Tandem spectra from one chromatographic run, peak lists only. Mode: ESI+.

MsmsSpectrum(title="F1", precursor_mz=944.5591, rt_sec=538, mass=np.array([808.575,146.984,749.509,625.514,809.588,750.510,626.516,810.530,603.524,811.538,627.533,184.077,604.544,751.525,811.600,809.480,809.433,808.399,824.539,226.942,605.561,469.253]), intensity=np.array([100,47,46,40,37,22,18,17,13,9,9,8,7,7,7,6,6,6,5,4,4,4]))

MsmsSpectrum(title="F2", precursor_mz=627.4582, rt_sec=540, mass=np.array([627.457,347.220,558.471,349.231,559.487,625.442,226.956,209.109,348.224,216.909,319.227,561.274,263.116,373.242,343.193,349.146,624.021,345.200,559.349,200.939,593.410,560.409]), intensity=np.array([100,13,10,7,5,4,3,2,2,2,2,2,1,1,1,1,1,1,1,1,1,1]))

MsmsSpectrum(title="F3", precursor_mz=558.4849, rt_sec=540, mass=np.array([558.483,216.924,226.957,200.954,465.222,514.378,158.968,421.196,524.365]), intensity=np.array([100,5,3,3,2,2,2,1,1]))

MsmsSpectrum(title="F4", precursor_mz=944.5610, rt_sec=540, mass=np.array([808.585,146.983,809.593,749.512,625.519,810.586,810.526,625.481,626.517,809.514,627.522,811.528,811.578,603.529,751.496,750.486,750.537,200.953,808.431,336.909,184.070,627.452]), intensity=np.array([100,65,56,36,35,24,23,22,18,16,12,11,10,10,10,10,9,8,8,7,7,7]))

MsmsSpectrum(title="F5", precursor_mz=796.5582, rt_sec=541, mass=np.array([184.076,146.984,625.515,749.513,526.254,613.482,611.454,198.093,614.489,737.467,146.956,226.948,626.505,612.502,603.516,164.992,185.076,626.478,558.483,794.573,749.451,627.535]), intensity=np.array([100,31,7,7,7,6,6,4,4,4,4,4,3,3,3,3,3,3,3,3,2,2]))

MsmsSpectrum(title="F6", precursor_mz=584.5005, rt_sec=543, mass=np.array([584.497,582.454,264.270,298.179,276.197,134.999,299.173,184.885,265.270,242.850,252.269,282.252,243.940,282.281,133.092,565.220]), intensity=np.array([100,55,36,10,9,7,6,5,5,5,5,5,4,4,4,4]))

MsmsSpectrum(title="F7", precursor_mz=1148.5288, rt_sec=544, mass=np.array([808.582,809.592,810.584,584.493,810.522,585.498,749.507,877.561,782.557,184.067,626.544,876.577,135.004,226.950,146.986,876.485,625.507,749.456,811.627,803.506,812.513,749.573]), intensity=np.array([100,42,22,16,16,13,11,10,10,9,9,9,8,8,8,7,7,7,7,6,6,6]))

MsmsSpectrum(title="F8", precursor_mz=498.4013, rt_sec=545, mass=np.array([498.403,470.411,158.965,226.945,471.407,191.110,465.242,156.959,467.344,220.112,134.986,466.250,207.105,269.261,466.209,472.375,219.100,184.072,355.783,472.429]), intensity=np.array([100,13,8,8,6,6,5,2,2,2,1,1,1,1,1,1,1,1,1,1]))

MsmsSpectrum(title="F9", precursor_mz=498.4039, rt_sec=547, mass=np.array([498.404,470.408,226.952,158.967,191.104,471.419,465.234,156.965,192.115,188.115,190.094,220.100,192.085,175.107,466.206,233.077,230.127,495.245,442.403,362.907,204.110,329.237]), intensity=np.array([100,15,8,6,5,5,2,2,2,1,1,1,1,1,1,1,1,1,1,1,1,1]))

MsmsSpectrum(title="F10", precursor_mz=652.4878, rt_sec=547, mass=np.array([584.500,585.500,373.235,584.421,586.513,584.366,649.449,177.016,310.922,650.462,125.102,369.170,317.210,649.512,521.473,244.973,262.141,175.952,200.957,226.966,311.236,587.504]), intensity=np.array([100,25,14,13,9,9,6,6,6,5,5,4,4,4,4,4,4,4,4,4,4,4]))

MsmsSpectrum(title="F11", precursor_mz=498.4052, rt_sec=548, mass=np.array([498.403,470.410,191.106,471.409,190.098,192.114,158.966,220.109,191.070,188.120,156.968,219.100,176.082,472.415,204.103,205.124,226.955,465.229,470.283,216.117,192.082,471.313]), intensity=np.array([100,31,29,10,8,7,4,3,3,3,3,3,2,2,2,2,2,1,1,1,1,1]))

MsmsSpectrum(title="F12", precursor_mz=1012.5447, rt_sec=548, mass=np.array([808.593,809.589,810.591,750.518,146.984,625.525,749.512,808.486,811.534,810.509,226.947,876.531,802.523,626.533,811.608,876.583,808.436,626.499,584.515,809.471,625.448,506.368]), intensity=np.array([100,67,45,24,22,22,20,19,15,14,13,10,9,9,8,8,7,7,7,7,7,7]))

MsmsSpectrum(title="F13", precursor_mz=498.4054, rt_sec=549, mass=np.array([498.404,191.107,470.408,471.415,158.965,190.101,192.111,188.121,204.117,226.955,465.243,156.965,176.084,471.345,219.104,205.125,472.432,220.111,192.064,470.278,189.091,221.113]), intensity=np.array([100,49,42,18,13,11,8,7,7,6,6,5,5,4,3,3,2,2,2,2,2,2]))

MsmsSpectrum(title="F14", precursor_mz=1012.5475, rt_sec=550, mass=np.array([808.580,809.586,749.510,810.604,625.509,810.540,146.982,750.514,216.923,200.958,626.515,811.555,809.481,749.419,226.953,626.555,584.487,472.889,420.889,812.591,808.435,876.568]), intensity=np.array([100,51,35,23,22,21,14,13,12,10,10,9,8,7,7,7,6,6,6,6,6,5]))

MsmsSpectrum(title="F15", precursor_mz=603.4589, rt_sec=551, mass=np.array([603.457,209.116,601.532,601.447,347.217,469.230,264.277,349.250,135.008,417.284,345.160,348.218,292.143,415.764]), intensity=np.array([100,12,10,9,8,5,4,4,4,4,3,3,3,3]))

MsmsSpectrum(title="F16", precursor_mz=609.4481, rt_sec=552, mass=np.array([609.451,200.951,331.224,333.240,329.213,332.230,327.186,311.270,226.950,607.435,330.196,590.422,606.448,177.125]), intensity=np.array([100,27,26,20,16,7,7,6,5,5,5,5,5,5]))

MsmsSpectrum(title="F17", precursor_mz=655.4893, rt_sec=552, mass=np.array([655.490,373.232,653.477,584.495,153.050,237.153,585.512,233.114,374.203,371.225,226.945,375.227,317.208,373.187,366.215,653.371,146.984,399.197,216.921,342.872,228.959,652.439]), intensity=np.array([100,46,25,10,8,8,8,7,7,7,7,7,7,6,6,5,5,5,5,5,5,4]))

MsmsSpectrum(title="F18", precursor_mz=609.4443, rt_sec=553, mass=np.array([609.442,329.199,331.228,331.195,226.956,333.235,176.058,158.969,327.195,330.224,200.951,184.075,607.430,121.099]), intensity=np.array([100,37,22,13,10,9,7,7,6,6,6,5,5,5]))

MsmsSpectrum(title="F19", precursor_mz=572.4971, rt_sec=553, mass=np.array([572.497,570.442,570.398,264.272,511.404,203.106,234.125]), intensity=np.array([100,7,6,5,4,4,4]))

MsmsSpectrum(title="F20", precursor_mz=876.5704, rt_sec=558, mass=np.array([146.985,808.585,625.512,749.510,809.590,603.537,810.535,810.586,626.529,750.521,809.517,164.996,808.490,811.514,751.495,604.548,812.536,226.953,200.952,404.916,752.513,158.963]), intensity=np.array([100,97,66,63,50,37,33,33,25,24,15,14,14,14,11,11,10,10,10,8,8,7]))

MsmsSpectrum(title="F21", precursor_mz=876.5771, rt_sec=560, mass=np.array([808.586,146.985,749.509,625.513,809.587,750.508,810.605,810.548,626.526,627.520,603.500,603.549,541.126,226.953,200.950,751.493,625.416,811.583,336.930,626.471,605.540,750.429]), intensity=np.array([100,91,69,60,59,40,36,35,25,14,14,13,12,12,11,11,11,11,10,10,9,9]))

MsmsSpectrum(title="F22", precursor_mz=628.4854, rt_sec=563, mass=np.array([560.496,561.500,560.427,226.952,562.503,561.420,625.439,347.219,200.953,625.667,190.927,626.502,560.274,561.304,628.488,563.493,560.570,371.245,167.067,283.240]), intensity=np.array([100,40,13,9,8,5,5,5,4,3,2,2,2,2,2,2,2,2,2,2]))

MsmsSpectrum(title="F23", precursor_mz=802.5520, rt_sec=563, mass=np.array([184.074,146.982,619.472,226.955,620.472,597.477,744.466,743.465,185.079,200.955,598.491,625.515,743.427,228.028,270.976,148.004,560.510,625.472,570.392,198.081,785.556,105.069]), intensity=np.array([100,34,18,13,11,8,8,7,6,5,5,4,4,4,4,3,3,3,3,3,3,3]))

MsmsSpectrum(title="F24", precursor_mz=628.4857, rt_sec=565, mass=np.array([560.501,561.506,226.956,562.495,218.922,560.343,200.960,347.226,346.203,200.945,158.957,216.925,189.031,310.829,355.153,569.393]), intensity=np.array([100,39,13,8,7,6,6,5,5,5,4,4,3,3,3,3]))

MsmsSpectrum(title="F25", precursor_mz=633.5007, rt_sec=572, mass=np.array([226.952,631.491,158.967,497.255,349.247,348.224,209.113,466.231,347.224,331.251,177.063,264.277,603.424,498.268,200.950,218.930,278.928,630.479,329.205,631.278,631.360,402.343]), intensity=np.array([100,76,23,19,16,7,7,6,6,6,6,5,5,5,5,5,5,5,5,5,5,5]))

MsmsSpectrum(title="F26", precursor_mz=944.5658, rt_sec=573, mass=np.array([808.588,146.983,809.593,625.510,749.517,626.520,226.954,810.572,811.534,810.524,603.527,750.481,200.951,216.928,625.410,164.992,604.536,808.410,294.948,751.523,625.377,270.980]), intensity=np.array([100,48,47,44,37,32,26,20,20,19,17,15,13,12,11,10,8,8,7,7,7,7]))

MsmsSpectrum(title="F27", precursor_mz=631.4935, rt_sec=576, mass=np.array([631.489,226.952,158.964,497.262,497.240,347.227,498.251,562.511,561.498,629.526,362.931,209.111,598.561,294.922,132.990,176.078,201.142,242.851,573.375,395.122,462.878]), intensity=np.array([100,84,44,22,21,11,7,7,6,6,6,6,5,5,5,5,5,4,4,4,4]))

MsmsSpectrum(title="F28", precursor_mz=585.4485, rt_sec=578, mass=np.array([585.447,226.944,529.352,158.967,331.222,216.926,176.066,552.410,333.126,583.412,245.111,254.240,242.949]), intensity=np.array([100,13,11,9,8,8,6,6,5,5,5,4,4]))

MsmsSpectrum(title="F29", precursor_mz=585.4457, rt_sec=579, mass=np.array([585.445,530.394,216.924,226.959,158.966,529.384,174.945,518.318,331.214,529.349,244.971,190.927,175.029,226.941,176.068,243.941]), intensity=np.array([100,11,10,9,7,7,7,7,6,6,5,5,4,4,4,4]))

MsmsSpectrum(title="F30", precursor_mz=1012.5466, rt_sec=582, mass=np.array([808.585,226.951,809.597,810.579,200.955,749.508,146.981,750.519,626.517,625.531,404.905,751.511,811.539,811.584,498.899,625.481,216.914,472.895,809.475,336.925,430.917,808.452]), intensity=np.array([100,46,44,29,22,21,19,16,15,15,13,12,12,12,12,11,10,9,9,8,7,7]))

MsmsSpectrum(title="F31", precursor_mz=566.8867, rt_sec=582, mass=np.array([226.954,158.963,497.261,284.297,284.267,312.326,265.277,283.289,295.845]), intensity=np.array([100,86,20,16,9,8,5,5,5]))

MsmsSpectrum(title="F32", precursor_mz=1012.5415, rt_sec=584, mass=np.array([808.580,749.498,809.586,226.950,146.984,810.523,625.508,810.574,749.443,750.520,336.890,626.502,404.911,876.576,811.520,420.860,200.946,135.004,809.492,270.967,158.955,811.604]), intensity=np.array([100,52,52,41,35,27,26,21,17,17,15,14,14,14,13,12,11,11,10,10,9,9]))

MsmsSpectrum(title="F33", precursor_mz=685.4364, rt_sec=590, mass=np.array([685.437,685.224]), intensity=np.array([100,2]))

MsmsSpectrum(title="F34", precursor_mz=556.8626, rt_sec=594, mass=np.array([158.964,216.921,226.961,226.940,294.942,162.050,498.251,226.910,280.060,184.911,284.282,199.140,217.072]), intensity=np.array([100,84,60,53,27,20,18,17,16,14,14,13,13]))

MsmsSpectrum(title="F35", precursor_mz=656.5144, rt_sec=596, mass=np.array([588.527,589.533,226.953,216.929,590.536,588.432,158.964,590.471,244.980,653.475,451.024,226.895,164.052,213.169,218.921,300.192]), intensity=np.array([100,38,15,10,8,6,6,4,4,4,4,4,3,3,3,3]))

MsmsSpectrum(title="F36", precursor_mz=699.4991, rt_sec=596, mass=np.array([226.952,419.258,699.492,293.247,315.228,158.967,293.200,420.260,497.258,155.091,261.223,187.120,294.955,363.279,362.923,397.271,209.100,211.120,184.080,243.210,132.992,135.123]), intensity=np.array([100,41,33,29,26,23,21,17,14,11,11,10,9,9,8,8,7,7,7,7,7,7]))

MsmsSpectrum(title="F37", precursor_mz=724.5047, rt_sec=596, mass=np.array([685.435,686.437,588.528,589.540,687.444,226.952,158.965,703.437,590.542,216.923,686.307,704.438,590.479,687.369,588.400,107.965]), intensity=np.array([100,32,21,8,4,4,2,2,2,2,1,1,1,1,1,1]))

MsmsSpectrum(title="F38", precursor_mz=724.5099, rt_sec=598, mass=np.array([685.435,686.440,588.530,589.532,226.952,216.922,158.968,687.422,686.314,590.534,685.251,270.971,588.406,135.002,685.558,200.950,285.209,443.274,443.340,244.967,687.345,518.367]), intensity=np.array([100,43,16,10,5,5,5,4,3,3,2,2,2,2,1,1,1,1,1,1,1,1]))

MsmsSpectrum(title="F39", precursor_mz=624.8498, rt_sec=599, mass=np.array([622.029,623.034,216.920,226.951,158.965,540.007,200.955,477.995,558.019,622.993,311.294,621.903,218.922,541.011,539.950,163.149,477.955,294.948,393.977,247.995,394.974,455.974]), intensity=np.array([100,31,27,25,24,23,13,11,11,11,10,9,9,8,7,6,6,5,5,5,5,5]))

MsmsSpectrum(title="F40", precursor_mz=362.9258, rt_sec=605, mass=np.array([158.967,226.945,162.049,361.145,168.002,361.233]), intensity=np.array([100,18,12,7,6,5]))

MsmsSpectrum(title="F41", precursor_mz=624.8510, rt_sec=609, mass=np.array([622.034,226.952,216.923,540.009,623.030,158.967,475.991,200.958,621.869,621.905,477.986,413.976,340.323,415.973,455.991,218.917,227.964,497.264,269.988,290.946,393.979,623.316]), intensity=np.array([100,50,27,25,22,15,14,12,11,10,10,9,8,8,8,7,7,6,6,5,5,5]))

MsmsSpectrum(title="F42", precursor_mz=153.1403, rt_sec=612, mass=np.array([153.140,96.081,111.076,125.112,121.092]), intensity=np.array([100,18,9,9,5]))

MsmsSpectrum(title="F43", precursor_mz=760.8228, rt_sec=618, mass=np.array([184.075,226.952,216.925,158.959,352.898,185.057,200.951,227.964,218.921,354.897,185.085,488.881,420.887,284.901,497.236,226.900,107.972,362.892,176.055,160.081]), intensity=np.array([100,68,24,12,10,10,10,9,9,9,7,6,5,5,5,4,4,4,4,4]))

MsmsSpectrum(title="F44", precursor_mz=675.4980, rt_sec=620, mass=np.array([200.953,336.930,419.259,135.006,155.091,226.950,270.979,293.248,315.230,255.134,293.223,420.275,137.131,163.125,151.154,187.119,268.934,293.189,251.191,107.066,295.941,374.199]), intensity=np.array([100,34,28,14,13,12,10,10,9,8,8,8,8,7,7,7,6,6,6,6,6,6]))

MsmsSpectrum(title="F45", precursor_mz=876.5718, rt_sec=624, mass=np.array([808.583,810.527,809.585,625.515,749.513,146.982,226.951,811.515,626.514,526.251,200.953,336.934,750.493,158.963,812.521,811.456,603.549,216.924,526.206,751.529,294.945,404.908]), intensity=np.array([100,91,55,52,43,42,40,30,28,27,25,16,14,14,14,13,13,13,12,10,9,8]))

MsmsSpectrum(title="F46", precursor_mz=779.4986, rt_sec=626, mass=np.array([184.072,226.951,643.530,644.538,599.494,146.984,200.952,577.525,216.915,437.213,597.492,644.484,301.079,228.967,185.073,312.990,439.116,723.482,197.059,158.950,644.436,577.491]), intensity=np.array([100,34,32,19,19,19,17,11,9,8,8,7,7,7,7,7,6,6,6,6,6,6]))

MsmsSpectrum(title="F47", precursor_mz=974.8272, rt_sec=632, mass=np.array([226.950,430.916,362.926,294.935,566.884,498.889,146.979,268.945,808.610,216.918,298.025,835.555,218.920,565.261,836.603,270.978,227.952,312.023,158.969,566.812,556.867,421.887]), intensity=np.array([100,43,31,14,11,10,9,7,7,7,7,6,6,6,6,6,5,5,5,5,5,4]))

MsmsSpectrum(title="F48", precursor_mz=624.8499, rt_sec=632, mass=np.array([622.030,226.951,216.924,158.968,623.019,477.987,540.009,200.958,558.019,218.923,415.964,475.993,455.987,340.353,226.912,162.049,284.879,352.907,413.973,413.922,200.171,245.990]), intensity=np.array([100,27,16,16,15,14,11,10,10,8,7,6,6,5,5,5,5,4,4,3,3,3]))

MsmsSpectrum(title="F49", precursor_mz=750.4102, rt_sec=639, mass=np.array([709.380,711.382,710.373,712.380,226.951,216.928,270.978,184.075,713.368,710.260,711.218,158.965,135.004,294.933,709.179,616.546,420.880,713.413,710.856,200.942,352.882,653.334]), intensity=np.array([100,45,36,16,9,5,4,4,4,4,3,3,3,3,3,3,2,2,2,2,2,2]))

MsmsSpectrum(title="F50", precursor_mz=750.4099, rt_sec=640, mass=np.array([709.383,710.384,711.379,712.376,709.287,226.954,135.003,713.396,711.280,184.077,750.410,270.978,216.920,158.966,200.953,174.945,695.345,653.296,216.899,693.350,271.962,419.003]), intensity=np.array([100,60,55,17,13,12,10,8,8,7,6,5,5,5,4,4,3,3,3,3,2,2]))

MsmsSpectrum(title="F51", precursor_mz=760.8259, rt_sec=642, mass=np.array([184.075,226.952,216.927,200.956,158.962,352.884,294.943,185.077,218.920,352.914,420.875,362.915,336.925,243.945,488.877,559.445,422.871,136.011,216.878,134.022,691.527,302.098]), intensity=np.array([100,69,35,26,22,13,11,11,11,9,9,8,7,6,6,6,5,5,4,4,4,4]))

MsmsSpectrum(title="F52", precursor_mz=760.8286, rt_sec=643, mass=np.array([184.074,226.951,216.923,200.954,158.965,185.080,218.923,270.978,362.924,284.909,422.887,352.903,284.990,608.880,129.994,287.966,298.897,700.636,297.056,134.019]), intensity=np.array([100,73,46,22,12,9,8,8,7,7,6,6,5,5,4,4,4,4,4,4]))

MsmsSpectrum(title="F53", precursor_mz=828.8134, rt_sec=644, mass=np.array([226.955,216.925,184.074,352.895,146.983,200.955,158.967,556.872,420.868,354.900,430.911,362.911,624.494,825.583,766.505,227.954,647.490,489.242,298.012,422.899,645.470,442.857]), intensity=np.array([100,36,22,20,17,14,13,12,10,10,10,8,7,7,7,7,7,6,6,6,6,6]))

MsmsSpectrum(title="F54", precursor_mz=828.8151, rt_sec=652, mass=np.array([226.952,216.923,352.893,184.070,158.966,200.954,362.926,420.877,218.922,146.984,134.996,294.941,352.831,159.977,354.886,645.497,766.469,420.953,490.936,270.982,769.481,422.951]), intensity=np.array([100,36,29,23,16,13,13,13,11,11,9,8,8,8,8,8,7,7,7,7,7,6]))

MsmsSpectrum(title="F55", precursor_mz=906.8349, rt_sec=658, mass=np.array([226.954,362.927,430.916,294.945,158.966,498.908,200.952,498.842,566.880,216.925,227.959,430.853,146.979,162.049,295.991,363.945,362.829,498.257,268.941,430.817,672.586,170.025]), intensity=np.array([100,32,13,10,8,7,6,5,4,4,3,3,3,3,2,2,2,2,2,2,2,2]))

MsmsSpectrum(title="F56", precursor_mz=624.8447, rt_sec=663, mass=np.array([622.023,226.951,216.924,158.968,540.006,623.036,415.951,477.992,558.018,200.946,331.937,455.982,218.912,290.947,413.931,311.286,200.918,135.003,150.930,352.947,393.975,165.931]), intensity=np.array([100,47,43,32,24,14,11,9,8,8,8,7,7,7,5,5,5,5,5,5,5,5]))

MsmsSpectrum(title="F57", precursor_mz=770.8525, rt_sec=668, mass=np.array([226.953,158.967,362.928,430.914,184.075,294.934,497.257,227.953,362.877,709.490,146.980,228.955,497.210,159.973,498.901,363.932,165.094,364.938,293.987,430.857,159.947,184.024]), intensity=np.array([100,17,16,5,4,4,4,4,3,2,2,2,2,1,1,1,1,1,1,1,1,1]))

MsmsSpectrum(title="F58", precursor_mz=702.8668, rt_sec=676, mass=np.array([226.953,158.965,362.926,294.937,227.946,430.917,497.265,160.961,294.886,228.959,216.930,498.220,363.937]), intensity=np.array([100,21,11,9,4,4,1,1,1,1,1,1,1]))

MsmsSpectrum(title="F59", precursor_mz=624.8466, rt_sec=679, mass=np.array([622.030,623.032,226.952,216.919,478.001,540.007,158.968,415.978,340.352,413.975,622.091,539.952,558.054,336.928,476.964,218.897,333.944,329.862,294.949,200.950,541.988,219.930]), intensity=np.array([100,28,22,20,16,12,12,8,8,7,7,6,6,5,5,5,5,5,5,5,4,4]))

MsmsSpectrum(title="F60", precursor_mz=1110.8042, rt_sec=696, mass=np.array([430.913,226.951,498.901,566.890,362.933,634.888,702.868,431.918,294.929,838.838,770.865,809.608,226.907,634.798,404.969,227.953,158.961,430.805,808.599,810.561,367.159,431.872]), intensity=np.array([100,54,46,41,34,28,16,11,11,10,9,8,7,7,6,6,6,6,6,6,5,5]))

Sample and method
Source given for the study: animalia
Acquired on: maXis
Preparation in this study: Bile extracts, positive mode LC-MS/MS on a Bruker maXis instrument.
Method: positive mode LC-MS/MS, maXis
Material: bile
Data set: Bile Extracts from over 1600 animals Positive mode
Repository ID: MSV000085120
